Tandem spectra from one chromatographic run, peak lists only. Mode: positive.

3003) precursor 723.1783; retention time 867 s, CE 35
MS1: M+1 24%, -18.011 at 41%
223.227:14 327.232:9 328.032:12 353.177:23 364.103:13 420.062:8 457.749:10 513.387:11 544.368:8 550.748:30 561.062:15 562.175:12 618.325:18 633.231:23 641.443:22 642.178:14 661.310:11 691.442:11 700.919:44 705.186:100 709.095:27 714.612:13

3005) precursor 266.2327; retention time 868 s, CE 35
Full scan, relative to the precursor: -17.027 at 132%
165.996:3 202.082:28 222.238:68 223.224:14 237.962:32 239.109:3 248.185:5 258.233:100

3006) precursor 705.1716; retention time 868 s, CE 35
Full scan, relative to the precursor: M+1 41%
281.119:13 319.218:21 333.083:9 334.735:11 350.976:21 381.243:9 396.978:10 467.114:9 471.167:16 485.169:10 507.406:23 510.963:22 513.078:34 531.280:10 553.477:30 557.834:18 608.747:28 614.678:18 615.279:11 624.000:26 677.140:17 687.017:100

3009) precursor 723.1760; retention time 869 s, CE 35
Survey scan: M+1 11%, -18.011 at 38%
318.129:17 393.438:20 399.181:6 402.970:7 455.323:5 468.111:11 485.083:6 485.950:5 524.507:6 559.201:13 560.301:21 561.259:44 562.105:14 575.805:13 632.959:10 642.304:27 655.588:29 678.307:10 679.284:8 681.177:6 688.522:6 705.191:100

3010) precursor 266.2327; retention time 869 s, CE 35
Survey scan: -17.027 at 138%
202.084:9 222.101:23 223.244:4 237.888:14 248.142:4 257.732:100

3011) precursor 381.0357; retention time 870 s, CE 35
312.053:39 312.975:100

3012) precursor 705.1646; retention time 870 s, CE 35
319.107:42 333.167:65 339.239:44 353.204:25 407.242:28 411.973:16 513.011:100 530.480:51 531.278:39 535.175:31 543.024:31 543.926:29 548.294:22 583.087:43 622.867:33 624.092:19 634.644:24 640.542:43 677.240:49 686.218:31 687.331:46 695.879:24

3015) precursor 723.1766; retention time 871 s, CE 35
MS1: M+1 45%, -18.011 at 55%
291.328:18 310.855:35 477.169:16 489.158:13 495.265:13 512.913:36 518.222:11 528.841:10 543.432:10 561.245:60 613.417:12 632.450:18 633.375:38 639.922:52 642.392:30 657.367:10 660.283:10 669.100:49 687.264:12 692.366:12 704.665:100 705.512:32

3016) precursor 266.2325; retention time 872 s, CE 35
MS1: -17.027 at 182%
202.050:12 222.087:38 223.072:7 237.882:30 248.178:4 249.040:4 257.760:100

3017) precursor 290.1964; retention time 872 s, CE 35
228.164:46 236.151:7 254.220:39 272.190:100

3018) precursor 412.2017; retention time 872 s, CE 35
343.994:5 394.165:100

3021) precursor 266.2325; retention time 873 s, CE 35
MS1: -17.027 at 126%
123.158:9 166.180:6 174.057:4 175.796:4 202.095:23 222.094:100 223.129:10 237.990:56 239.093:6 248.077:9 249.176:4 254.803:4 258.302:22

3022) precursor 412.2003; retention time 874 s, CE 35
344.038:7 394.189:100

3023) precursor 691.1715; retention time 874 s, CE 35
528.789:4 609.765:4 620.167:100 673.150:5 674.278:86

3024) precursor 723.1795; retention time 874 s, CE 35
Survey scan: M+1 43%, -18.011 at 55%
301.172:5 305.102:17 336.659:7 489.181:6 495.158:6 537.184:19 542.225:21 543.213:24 549.351:8 557.096:16 559.941:17 561.180:33 590.784:25 609.655:11 625.875:6 626.857:15 661.427:10 673.498:11 687.417:6 688.336:7 696.935:5 705.119:100

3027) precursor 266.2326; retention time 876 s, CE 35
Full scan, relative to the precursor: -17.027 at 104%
166.005:5 167.011:3 174.026:3 202.114:21 222.129:100 223.167:10 237.987:38 239.102:9 242.969:3 248.048:15 249.265:4 250.223:4

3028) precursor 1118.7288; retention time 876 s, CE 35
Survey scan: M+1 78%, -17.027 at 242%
382.256:57 633.862:83 665.320:85 794.079:100 955.725:42 1100.090:83

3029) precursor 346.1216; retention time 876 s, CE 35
112.996:16 131.080:4 141.071:42 159.067:100 177.038:6 184.084:21 213.219:16 225.118:3 249.097:5 258.205:17 265.092:13 278.158:3 280.954:3 300.170:4 305.068:13 328.267:14 336.893:12 337.698:7

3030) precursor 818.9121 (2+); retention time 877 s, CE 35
472.303:11 666.052:21 680.013:67 681.037:11 687.995:15 722.523:12 736.286:63 737.051:43 744.939:16 777.792:51 778.539:32 786.327:69 787.016:100 801.103:25 809.564:9 994.459:11 1065.433:17 1066.397:9 1164.527:53 1165.519:25 1221.478:15 1358.559:10

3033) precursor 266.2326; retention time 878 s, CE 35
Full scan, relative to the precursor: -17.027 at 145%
123.032:6 164.034:4 166.177:7 173.993:6 176.034:4 177.217:11 180.152:24 181.215:14 184.121:5 202.062:57 203.118:7 222.158:100 223.178:20 224.814:4 230.936:3 237.971:87 239.217:6 248.102:48 248.997:18 250.253:7 255.082:3 258.278:23

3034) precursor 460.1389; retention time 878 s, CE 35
296.152:9 313.940:13 331.054:100 385.189:7 442.176:4

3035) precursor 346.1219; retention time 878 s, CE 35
112.994:23 141.039:48 158.967:100 184.136:56 185.059:5 213.140:46 225.070:9 229.223:8 249.289:5 256.758:6 258.141:14 263.108:6 265.297:20 277.883:15 298.909:6 300.111:25 305.189:29 328.005:20 328.873:7 331.734:7 337.089:12 337.724:15

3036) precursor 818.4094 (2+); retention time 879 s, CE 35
571.129:8 666.000:22 680.002:63 722.580:13 736.579:74 744.181:13 744.948:6 777.761:42 778.496:19 786.570:100 800.643:11 801.299:9 808.328:7 994.381:10 1065.468:19 1066.486:10 1164.359:38 1165.511:21 1221.458:13 1222.496:7 1358.459:9 1359.668:6

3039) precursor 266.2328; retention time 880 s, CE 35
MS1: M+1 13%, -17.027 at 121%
129.163:7 138.076:5 159.104:4 163.049:14 164.107:14 166.999:4 174.182:5 175.136:5 177.123:10 180.118:19 181.052:11 202.021:31 222.199:31 223.092:8 231.097:4 237.978:62 239.098:3 248.168:29 249.179:7 250.118:3 257.277:100 258.299:9

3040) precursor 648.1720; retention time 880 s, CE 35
264.038:6 357.147:8 486.044:100

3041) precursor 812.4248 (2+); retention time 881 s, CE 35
666.621:10 667.486:10 680.541:36 681.410:43 723.049:8 723.992:12 728.664:5 737.064:56 737.966:100 789.491:24 794.269:9 794.972:9 803.074:5 1066.457:6 1067.418:6 1068.552:5 1165.477:10 1166.500:12 1167.507:10 1222.498:4 1223.549:6 1224.539:4

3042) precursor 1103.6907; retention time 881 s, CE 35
340.274:8 477.421:7 485.320:13 486.190:16 487.259:24 488.242:5 607.565:6 608.357:13 620.394:8 634.333:6 647.224:15 648.328:38 649.333:14 665.384:43 666.300:100 667.290:69 892.437:7 893.327:14 894.340:16 972.419:8 1045.426:33 1085.487:53

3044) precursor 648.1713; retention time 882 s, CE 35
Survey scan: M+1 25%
264.000:6 357.088:7 486.069:100

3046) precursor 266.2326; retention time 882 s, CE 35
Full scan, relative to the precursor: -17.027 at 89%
138.135:4 163.127:14 166.081:8 167.016:19 173.867:6 177.136:16 180.092:26 181.138:9 202.000:63 220.122:7 220.956:5 222.243:26 223.186:4 224.854:6 230.997:6 237.951:100 239.061:5 248.029:22 249.096:15 250.985:8 258.213:13 260.134:7

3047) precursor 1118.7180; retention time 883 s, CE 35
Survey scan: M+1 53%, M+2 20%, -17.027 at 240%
565.333:11 665.776:25 817.545:82 844.239:10 1086.351:26 1100.274:100

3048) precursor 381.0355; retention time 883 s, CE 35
312.060:38 312.953:100

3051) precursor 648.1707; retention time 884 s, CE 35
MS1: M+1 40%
264.115:7 357.002:8 486.064:100

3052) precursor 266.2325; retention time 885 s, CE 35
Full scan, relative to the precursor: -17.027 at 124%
118.972:6 166.070:8 174.037:14 177.199:6 180.175:20 181.127:12 195.173:3 202.089:70 203.163:9 220.206:6 221.019:3 222.133:21 223.059:3 230.810:12 238.096:100 239.093:7 243.771:5 248.138:29 249.136:8 251.005:3 257.087:49 257.779:47

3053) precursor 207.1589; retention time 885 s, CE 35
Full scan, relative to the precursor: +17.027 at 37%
133.171:50 145.153:33 151.080:100 189.112:10

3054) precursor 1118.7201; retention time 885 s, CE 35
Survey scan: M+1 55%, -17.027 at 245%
429.811:35 486.172:39 664.779:32 902.518:100 906.219:45 956.161:91 1100.615:50

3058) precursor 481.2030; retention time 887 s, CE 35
277.136:6 319.168:100

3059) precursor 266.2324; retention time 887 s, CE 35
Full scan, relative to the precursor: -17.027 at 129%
129.153:7 166.019:12 167.020:8 174.054:6 176.023:5 180.216:18 181.188:4 195.182:7 202.040:64 231.108:9 234.966:4 238.039:100 248.141:17 249.234:22 258.295:19

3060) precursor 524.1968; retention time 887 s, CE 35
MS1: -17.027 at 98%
165.086:26 168.052:3 182.930:39 231.084:17 249.037:41 266.903:3 273.024:8 291.113:18 308.367:5 309.141:25 324.918:10 326.999:24 344.677:100 362.194:15 458.158:4 488.387:15 489.330:4 505.513:9 506.212:10 507.076:11 507.927:3 515.462:4

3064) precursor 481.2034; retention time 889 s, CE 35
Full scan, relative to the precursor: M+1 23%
277.206:6 319.215:100

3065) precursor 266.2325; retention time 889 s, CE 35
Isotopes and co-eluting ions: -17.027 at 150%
145.130:3 159.084:5 165.933:10 167.135:9 174.053:8 180.128:7 181.175:4 201.918:48 203.096:5 220.102:3 222.073:8 223.028:9 225.011:8 230.077:4 230.941:19 238.036:100 239.056:10 248.118:23 249.078:16 251.105:5 257.280:66 258.240:13

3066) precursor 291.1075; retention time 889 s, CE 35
129.119:6 154.979:4 177.048:6 193.207:7 200.788:5 211.191:7 217.025:8 220.185:3 227.199:5 229.212:18 233.083:3 235.071:4 236.207:3 245.247:9 254.193:24 255.286:15 260.873:4 262.835:3 272.201:68 273.172:100 282.094:5

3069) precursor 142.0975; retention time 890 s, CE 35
98.030:100 100.976:4 124.096:38 124.988:7 133.135:5

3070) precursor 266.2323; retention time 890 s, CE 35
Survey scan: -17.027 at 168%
129.104:4 138.071:7 166.172:13 167.056:11 174.084:5 175.174:5 180.212:8 181.164:5 195.094:5 202.036:49 203.158:9 220.251:6 222.129:19 223.168:6 230.105:5 231.231:4 237.969:100 239.059:8 248.150:21 249.154:21 257.319:90 258.231:27

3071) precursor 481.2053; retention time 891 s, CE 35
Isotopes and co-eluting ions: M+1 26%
277.139:5 319.172:100

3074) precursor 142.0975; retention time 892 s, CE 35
60.051:7 83.060:4 98.026:100 105.106:3 114.116:12 124.107:37 133.000:8

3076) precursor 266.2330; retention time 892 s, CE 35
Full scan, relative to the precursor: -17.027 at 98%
166.063:12 167.106:10 174.059:5 180.191:4 181.178:4 195.097:5 202.092:41 222.239:9 223.194:8 225.097:5 230.278:7 238.052:100 239.069:8 248.035:14 249.010:12 258.277:4

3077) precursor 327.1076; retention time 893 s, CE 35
97.100:18 109.130:4 126.981:12 145.040:14 165.081:86 174.972:15 183.047:15 215.097:5 233.144:5 237.095:4 250.984:64 260.125:5 262.995:5 269.169:5 270.340:10 273.029:4 283.197:9 284.104:9 291.254:4 309.088:100 316.188:3

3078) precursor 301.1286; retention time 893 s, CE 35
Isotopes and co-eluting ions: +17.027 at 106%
122.098:9 129.011:3 197.103:5 205.061:14 213.247:5 229.057:10 247.134:16 254.994:5 265.109:20 269.063:7 271.138:4 273.072:4 274.973:4 277.776:23 280.263:4 283.142:100 285.043:7 286.040:13 292.099:94 292.787:17 294.967:4 295.705:5

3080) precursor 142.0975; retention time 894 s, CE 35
98.090:100 100.099:4 101.026:7 112.148:8 114.019:14 124.122:48 125.019:13

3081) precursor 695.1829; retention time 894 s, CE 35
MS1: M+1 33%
353.094:43 392.154:27 460.918:22 469.377:12 525.299:20 532.811:16 558.694:14 560.927:27 599.478:25 608.753:36 629.596:14 631.161:77 641.534:34 648.884:22 654.338:18 659.304:19 660.322:21 664.951:33 676.376:43 677.229:100 684.823:15 685.956:46

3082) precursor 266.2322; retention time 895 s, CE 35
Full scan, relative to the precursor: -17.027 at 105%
166.034:11 166.972:4 174.017:8 175.219:4 180.152:5 181.123:5 195.115:4 202.019:49 203.095:6 223.280:5 238.032:100 239.116:7 248.119:9 248.989:8 257.104:56 257.863:41

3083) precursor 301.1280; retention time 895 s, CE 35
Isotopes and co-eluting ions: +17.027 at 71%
127.138:6 163.162:14 173.192:6 187.101:8 205.183:24 229.262:5 233.159:12 241.178:6 243.279:4 244.109:4 247.153:9 254.964:28 259.287:5 259.942:4 265.114:36 266.040:7 270.071:7 273.269:7 278.789:6 283.080:100 284.962:15 285.952:13

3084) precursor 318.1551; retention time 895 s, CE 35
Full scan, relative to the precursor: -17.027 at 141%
145.147:4 156.062:8 179.129:11 180.059:79 186.999:31 205.184:69 211.099:4 229.117:48 247.121:64 263.931:3 265.122:71 272.096:3 282.247:12 283.062:8 300.129:100 301.152:31 309.033:4 309.862:5

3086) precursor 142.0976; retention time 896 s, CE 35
69.023:3 79.109:4 95.987:8 97.953:100 101.088:5 114.071:20 124.095:41 125.055:4 133.147:7

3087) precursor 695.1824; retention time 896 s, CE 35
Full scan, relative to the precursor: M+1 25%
345.184:29 395.027:18 464.358:31 514.985:22 533.156:64 559.366:38 588.386:17 589.158:17 589.801:34 613.485:94 614.344:46 615.734:17 623.316:23 624.283:29 648.854:30 651.977:73 676.888:100 677.969:43 678.634:44 680.040:74 684.314:31 686.882:17

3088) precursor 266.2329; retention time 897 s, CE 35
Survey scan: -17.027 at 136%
119.136:4 129.112:3 159.018:4 167.030:8 174.145:7 175.801:3 180.016:9 181.112:4 183.217:3 195.138:7 202.029:66 203.003:4 210.129:3 221.153:3 222.219:15 238.017:100 238.995:8 248.057:23 249.158:24 257.309:80 258.305:13 259.880:5

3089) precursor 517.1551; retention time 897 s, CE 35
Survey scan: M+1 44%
163.039:100 307.105:7 324.796:49

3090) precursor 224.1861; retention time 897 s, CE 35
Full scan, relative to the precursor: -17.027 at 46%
175.032:5 178.937:5 183.107:10 195.183:29 197.023:4 207.192:100 208.257:3 215.034:9

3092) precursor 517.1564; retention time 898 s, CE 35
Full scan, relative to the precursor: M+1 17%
163.031:100 307.083:7 324.275:8 325.026:48

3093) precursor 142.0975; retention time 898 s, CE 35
69.031:7 79.066:6 98.031:100 113.980:22 115.150:5 124.095:59 133.098:22

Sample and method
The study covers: Solanum lycopersicum, Solanum peruvianum, Solanum pennellii, Solanum galapagense
Acquired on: LTQ-FT (Thermo Fisher Scientific)
Sample: organism: Solanum habrochaites; cultivar: LA1777; tissue: fruit
Data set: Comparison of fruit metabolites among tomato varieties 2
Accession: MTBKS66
